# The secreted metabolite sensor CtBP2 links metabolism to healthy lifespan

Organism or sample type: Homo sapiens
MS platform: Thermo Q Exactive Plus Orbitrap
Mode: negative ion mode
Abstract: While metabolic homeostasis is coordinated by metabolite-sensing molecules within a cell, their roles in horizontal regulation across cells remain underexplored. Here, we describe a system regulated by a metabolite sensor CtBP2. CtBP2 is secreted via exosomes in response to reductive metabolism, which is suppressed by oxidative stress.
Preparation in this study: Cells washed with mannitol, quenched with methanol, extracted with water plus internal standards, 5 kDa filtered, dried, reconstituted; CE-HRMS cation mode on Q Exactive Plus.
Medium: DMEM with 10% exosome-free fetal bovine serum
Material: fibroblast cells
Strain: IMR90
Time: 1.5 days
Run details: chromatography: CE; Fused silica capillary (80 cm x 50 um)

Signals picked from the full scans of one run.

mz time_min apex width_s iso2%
75.562 3.65 1.7e4 11 -
76.970 3.66 1.4e4 3 -
682.015 3.67 3.2e4 5 -
243.075 3.68 1.7e5 2 -
241.086 3.68 3.7e4 2 -
265.057 3.68 2.8e4 2 -
683.111 3.68 1.6e4 2 -
683.008 3.68 1.4e4 2 -
146.095 3.68 1.1e4 2 -
281.031 3.68 9.3e3 2 -
227.101 3.68 6.0e3 3 -
363.034 3.68 4.5e3 2 -
537.005 3.69 7.3e3 3 -
781.088 3.69 7.0e3 2 -
159.114 3.70 9.8e4 2 -
76.970 3.70 1.3e4 3 -
236.903 3.70 8.6e3 2 -
634.982 3.70 7.4e3 2 -
488.877 3.71 1.2e4 3 -
271.081 3.73 1.8e5 3 -
445.193 3.73 1.3e5 2 -
543.169 3.73 8.7e4 2 -
347.216 3.73 8.6e4 2 -
369.058 3.73 6.0e4 3 -
467.035 3.73 4.3e4 3 -
641.146 3.73 3.9e4 2 -
815.258 3.73 1.9e4 2 -
739.123 3.73 1.3e4 2 -
174.101 3.73 1.3e4 2 -
156.078 3.73 1.2e4 2 -
132.086 3.73 8.6e3 2 -
325.134 3.73 8.5e3 2 -
269.092 3.73 7.5e3 2 -
265.113 3.73 6.6e3 2 -
255.107 3.73 5.1e3 2 -
309.037 3.73 5.1e3 2 -
293.063 3.74 1.1e4 2 -
391.040 3.74 6.1e3 2 -
565.012 3.75 2.3e4 3 -
662.988 3.75 1.1e4 4 -
760.966 3.75 5.6e3 2 -
304.188 3.77 1.4e4 2 -
230.151 3.77 1.0e4 2 -
440.120 3.77 5.2e3 2 -
229.059 3.77 5.1e3 2 -
96.960 3.79 7.3e3 6 -
80.963 3.80 4.6e3 5 -
94.981 3.83 4.1e4 8 -
108.996 3.83 3.2e4 2 -
586.854 3.83 1.4e4 16 -
155.002 3.83 1.3e4 87 -
98.974 3.83 7.2e3 16 -
201.135 3.83 6.1e3 2 -
684.830 3.83 6.5e3 3 -
76.970 3.84 1.6e4 9 -
174.947 3.85 3.2e4 5 -
76.970 3.89 1.5e4 3 -
254.913 3.90 7.1e3 13 -
428.856 3.90 5.6e3 13 -
96.960 3.92 7.0e3 11 -
194.988 3.92 6.1e3 84 -
108.996 3.94 3.2e4 4 -
314.905 3.94 8.9e3 56 -
232.902 3.94 5.7e3 11 -
334.223 3.96 8.8e4 2 -
76.970 3.96 1.6e4 7 -
274.202 3.96 7.0e3 2 -
237.099 3.96 6.2e3 2 -
510.859 3.97 7.4e3 17 -
174.947 3.98 3.6e4 15 -
488.877 3.99 2.6e4 17 -
610.799 4.00 2.2e4 12 -
512.822 4.00 2.0e4 12 -
334.879 4.00 1.6e4 12 -
216.928 4.00 1.2e4 57 -
432.856 4.00 8.5e3 12 -
414.845 4.00 6.1e3 12 -
207.012 4.00 4.8e3 13 -
412.882 4.01 9.6e3 17 -
108.996 4.04 3.3e4 8 -
421.123 4.05 1.8e5 2 2
519.099 4.05 6.5e4 2 -
617.076 4.05 3.6e4 2 -
715.053 4.05 2.2e4 2 -
813.030 4.05 1.0e4 2 -
443.105 4.05 6.1e3 2 -
541.081 4.05 5.1e3 2 -
639.058 4.05 4.5e3 2 -
414.845 4.09 6.2e3 7 -
432.856 4.10 8.9e3 7 -
510.859 4.10 7.9e3 7 -
76.970 4.11 1.7e4 5 -
683.267 4.12 8.6e3 4 -
94.981 4.13 4.0e4 8 -
610.799 4.13 2.1e4 7 -
512.822 4.13 2.1e4 7 -
586.854 4.13 1.4e4 7 -
96.968 4.13 5.1e3 5 -
108.996 4.14 3.5e4 7 -
176.936 4.15 3.0e4 5 -
180.088 4.15 1.9e4 2 -
120.067 4.15 1.3e4 2 -
707.928 4.15 6.5e3 2 -
76.970 4.17 1.5e4 4 -
583.175 4.18 1.7e5 3 5
681.152 4.18 6.0e4 3 6
779.129 4.18 4.4e4 3 -
877.107 4.18 1.8e4 3 -
605.157 4.18 7.1e3 2 -
703.134 4.18 4.7e3 2 -
307.151 4.20 8.2e3 2 -
94.981 4.21 4.0e4 9 -
108.996 4.21 3.3e4 2 -
76.970 4.26 1.7e4 5 -
325.184 4.26 8.6e3 113 -
144.992 4.26 4.5e3 92 -
390.900 4.27 6.8e4 30 -
176.936 4.27 3.5e4 8 -
75.562 4.28 1.8e4 21 -
108.996 4.29 3.4e4 11 -
434.239 4.29 2.3e4 2 -
76.970 4.29 1.7e4 6 -
174.947 4.30 4.1e4 19 -
96.968 4.30 5.5e3 4 -
423.161 4.30 5.1e3 22 -
80.963 4.30 4.8e3 43 -
334.879 4.31 1.8e4 29 -
556.002 4.31 1.7e4 140 -
409.145 4.31 4.8e3 21 -
94.981 4.34 4.0e4 4 -
467.188 4.34 2.2e4 2 -
527.209 4.34 2.1e4 2 -
565.165 4.34 1.6e4 2 -
663.142 4.34 8.5e3 2 -
414.845 4.34 7.2e3 22 -
158.925 4.36 9.5e3 30 -
98.974 4.36 7.3e3 31 -
352.890 4.36 6.2e3 38 -
202.119 4.36 4.8e3 3 -
176.936 4.37 3.0e4 3 -
610.799 4.38 2.9e4 21 -
432.856 4.38 9.6e3 21 -
75.562 4.39 1.8e4 7 -
76.970 4.39 1.6e4 4 -
166.066 4.40 5.1e3 145 -
512.822 4.40 2.3e4 29 -
608.836 4.40 6.3e3 21 -
586.854 4.41 1.9e4 29 -
108.996 4.43 3.3e4 2 -
216.135 4.43 2.5e4 2 -
96.960 4.44 8.5e3 4 -
236.903 4.45 1.5e4 29 -
280.983 4.45 4.6e3 31 -
108.996 4.47 3.3e4 3 -
174.947 4.47 3.8e4 6 -
76.970 4.49 1.5e4 5 -
380.167 4.49 8.6e3 3 -
194.946 4.50 2.2e5 57 -
108.996 4.50 3.7e4 3 -
311.168 4.50 1.1e4 92 -
98.974 4.50 6.5e3 16 -
292.923 4.51 1.2e5 56 -
176.936 4.51 3.4e4 9 -
488.877 4.51 3.2e4 29 -
394.975 4.52 5.1e3 31 -
394.183 4.53 1.1e4 2 -
492.160 4.53 4.5e3 2 -
134.047 4.54 5.2e4 3 -
356.103 4.54 3.5e4 3 4
394.059 4.54 2.4e4 3 -
593.083 4.54 2.0e4 3 -
397.130 4.54 1.3e4 3 -
691.060 4.54 1.2e4 3 -
296.082 4.54 1.1e4 3 -
887.015 4.54 5.2e3 3 -
556.235 4.55 2.1e4 3 -
76.970 4.55 1.6e4 4 -
789.037 4.55 1.0e4 3 -
654.212 4.55 7.2e3 3 -
495.107 4.55 5.9e3 3 -
256.236 4.55 5.4e3 23 -
75.562 4.56 1.8e4 5 -
258.182 4.57 2.0e4 3 -
244.166 4.57 9.7e3 3 -
216.135 4.57 7.8e3 2 -
286.188 4.58 1.7e4 3 -
272.173 4.58 6.3e3 2 -
108.996 4.59 3.8e4 6 -
232.130 4.60 6.6e3 3 -
76.970 4.62 1.5e4 4 -
555.993 4.62 4.7e3 4 -
681.039 4.63 6.5e4 140 -
94.981 4.63 4.2e4 11 -
108.996 4.63 3.2e4 4 -
75.562 4.63 1.8e4 5 -
154.947 4.63 5.3e3 62 -
176.936 4.64 3.2e4 9 -
255.233 4.64 2.4e4 90 -
283.264 4.64 1.6e4 45 -
207.012 4.65 4.8e3 29 -
141.017 4.66 1.4e4 2 -
76.970 4.67 1.7e4 3 -
101.024 4.70 6.1e4 3 -
114.056 4.71 3.5e4 2 -
438.174 4.71 2.2e4 3 -
71.013 4.71 1.8e4 3 -
71.907 4.72 1.5e4 2 -
312.166 4.72 2.9e5 3 -
270.119 4.72 2.7e5 2 -
312.141 4.72 1.6e5 4 -
78.959 4.72 1.5e5 3 -
90.789 4.72 1.3e5 4 -
96.970 4.72 1.2e5 6 -
545.229 4.72 5.1e4 4 -
362.138 4.73 2.7e5 2 -
357.104 4.73 2.4e5 2 -
345.140 4.73 2.3e5 2 -
223.082 4.73 1.6e5 2 -
355.088 4.73 1.3e5 2 -
377.130 4.73 9.7e4 5 -
360.123 4.73 9.4e4 2 -
321.083 4.73 9.3e4 6 -
503.162 4.73 7.4e4 2 -
71.907 4.73 6.4e4 4 -
309.119 4.73 5.7e4 2 -
535.151 4.73 5.5e4 2 -
207.087 4.73 5.5e4 5 -
521.172 4.73 5.4e4 2 -
419.140 4.73 5.4e4 6 -
519.156 4.73 5.4e4 2 -
537.167 4.73 5.0e4 2 -
507.193 4.73 4.3e4 2 -
341.109 4.74 2.1e5 4 -
325.114 4.74 2.1e5 4 -
407.140 4.74 1.2e5 6 -
307.103 4.74 8.7e4 4 -
389.130 4.74 8.1e4 7 -
193.072 4.74 7.8e4 2 -
369.104 4.74 6.4e4 5 -
403.145 4.74 4.2e4 9 -
523.188 4.74 3.7e4 5 -
431.141 4.74 3.7e4 5 -
525.203 4.74 2.7e4 3 -
224.077 4.77 2.9e5 2 -
271.103 4.77 2.7e5 4 -
134.993 4.77 2.0e5 4 -
244.067 4.77 1.9e5 2 -
541.198 4.77 6.0e4 2 -
421.156 4.77 5.0e4 4 -
121.029 4.77 2.5e4 5 -
175.025 4.78 2.9e5 3 -
149.009 4.78 2.7e5 3 -
113.024 4.78 2.6e5 3 -
161.009 4.78 2.6e5 3 -
147.030 4.78 2.6e5 3 -
117.019 4.78 2.6e5 3 -
195.051 4.78 2.5e5 6 -
130.999 4.78 2.4e5 3 -
129.019 4.78 2.4e5 3 -
193.035 4.78 2.3e5 3 -
239.077 4.78 2.3e5 3 -
191.020 4.78 2.2e5 3 -
223.046 4.78 2.2e5 4 -
85.029 4.78 2.1e5 2 -
143.035 4.78 2.0e5 3 -
207.051 4.78 2.0e5 4 -
131.035 4.78 1.9e5 3 -
181.068 4.78 1.8e5 2 -
141.019 4.78 1.8e5 3 -
253.056 4.78 1.8e5 4 -
71.014 4.78 1.8e5 2 -
339.093 4.78 1.7e5 2 -
301.078 4.78 1.7e5 2 -
89.024 4.78 1.7e5 3 -
317.072 4.78 1.6e5 4 -
209.067 4.78 1.6e5 6 -
221.030 4.78 1.6e5 3 -
269.088 4.78 1.6e5 4 -
177.004 4.78 1.5e5 2 -
115.040 4.78 1.5e5 3 -
189.040 4.78 1.5e5 3 -
221.067 4.78 1.4e5 2 -
219.015 4.78 1.4e5 3 -
233.030 4.78 1.4e5 3 -
323.098 4.78 1.4e5 4 -
205.035 4.78 1.4e5 4 -
283.067 4.78 1.4e5 4 -
125.024 4.78 1.3e5 3 -
315.093 4.78 1.3e5 4 -
235.046 4.78 1.3e5 3 -
299.098 4.78 1.3e5 3 -
237.062 4.78 1.3e5 4 -
145.051 4.78 1.2e5 5 -
327.093 4.78 1.2e5 4 -
313.078 4.78 1.2e5 3 -
251.041 4.78 1.2e5 3 -
73.029 4.78 1.2e5 3 -
353.073 4.78 1.2e5 3 -
284.099 4.78 1.2e5 4 -
267.072 4.78 1.2e5 4 -
249.025 4.78 1.2e5 3 -
277.056 4.78 1.2e5 3 -
127.040 4.78 1.2e5 3 -
201.004 4.78 1.1e5 3 -
265.056 4.78 1.1e5 4 -
179.020 4.78 1.1e5 5 -
316.089 4.78 1.1e5 3 -
263.041 4.78 1.1e5 3 -
171.030 4.78 1.1e5 3 -
299.062 4.78 1.1e5 2 -
219.051 4.78 1.1e5 4 -
97.029 4.78 1.1e5 3 -
337.041 4.78 1.1e5 2 -
207.015 4.78 1.1e5 5 -
345.104 4.78 1.0e5 4 -
375.114 4.78 1.0e5 6 -
281.051 4.78 1.0e5 4 -
351.057 4.78 9.9e4 3 -
300.094 4.78 9.9e4 4 -
111.009 4.78 9.9e4 3 -
323.062 4.78 9.8e4 3 -
153.019 4.78 9.7e4 3 -
309.046 4.78 9.5e4 3 -
337.078 4.78 9.5e4 5 -
297.083 4.78 9.5e4 5 -
311.062 4.78 9.5e4 3 -
114.056 4.78 9.5e4 2 -
247.009 4.78 9.4e4 3 -
331.124 4.78 9.4e4 4 -
295.067 4.78 9.1e4 4 -
155.035 4.78 9.0e4 3 -
83.014 4.78 8.9e4 2 -
249.062 4.78 8.8e4 4 -
231.051 4.78 8.7e4 3 -
191.056 4.78 8.7e4 4 -
343.088 4.78 8.6e4 4 -
329.109 4.78 8.5e4 6 -
293.051 4.78 8.3e4 3 -
279.036 4.78 8.3e4 3 -
335.062 4.78 8.3e4 3 -
233.067 4.78 8.2e4 2 -
307.031 4.78 8.2e4 3 -
305.015 4.78 8.2e4 3 -
309.083 4.78 8.2e4 4 -
199.025 4.78 8.2e4 3 -
139.004 4.78 8.2e4 4 -
319.031 4.78 8.1e4 3 -
273.083 4.78 8.1e4 8 -
305.088 4.78 8.1e4 5 -
325.078 4.78 8.0e4 5 -
265.020 4.78 7.9e4 3 -
204.999 4.78 7.8e4 4 -
289.056 4.78 7.7e4 2 -
139.040 4.78 7.6e4 3 -
301.114 4.78 7.5e4 4 -
173.045 4.78 7.5e4 4 -
339.057 4.78 7.4e4 2 -
319.067 4.78 7.4e4 5 -
373.099 4.78 7.4e4 4 -
201.040 4.78 7.3e4 3 -
235.009 4.78 7.2e4 6 -
185.045 4.78 7.1e4 3 -
275.041 4.78 7.1e4 3 -
279.072 4.78 7.1e4 4 -
251.077 4.78 7.1e4 5 -
341.072 4.78 7.0e4 3 -
305.051 4.78 7.0e4 3 -
99.045 4.78 6.9e4 3 -
109.029 4.78 6.9e4 3 -
295.030 4.78 6.8e4 4 -
263.004 4.78 6.8e4 5 -
269.051 4.78 6.5e4 3 -
415.109 4.78 6.5e4 2 -
347.025 4.78 6.5e4 4 -
259.046 4.78 6.5e4 3 -
111.045 4.78 6.4e4 2 -
237.025 4.78 6.4e4 5 -
417.125 4.78 6.4e4 4 -
385.099 4.78 6.4e4 3 -
229.035 4.78 6.3e4 3 -
167.035 4.78 6.3e4 3 -
293.088 4.78 6.3e4 2 -
257.030 4.78 6.2e4 3 -
303.036 4.78 6.2e4 5 -
112.988 4.78 6.2e4 3 -
363.021 4.78 6.2e4 3 -
367.088 4.78 6.1e4 4 -
216.999 4.78 6.1e4 4 -
313.114 4.78 6.1e4 2 -
293.015 4.78 6.0e4 6 -
203.056 4.78 6.0e4 4 -
365.072 4.78 6.0e4 3 -
278.999 4.78 6.0e4 3 -
261.062 4.78 5.9e4 3 -
429.125 4.78 5.9e4 3 -
409.062 4.78 5.9e4 3 -
243.015 4.78 5.9e4 3 -
137.024 4.78 5.8e4 3 -
333.046 4.78 5.8e4 3 -
174.017 4.78 5.7e4 2 -
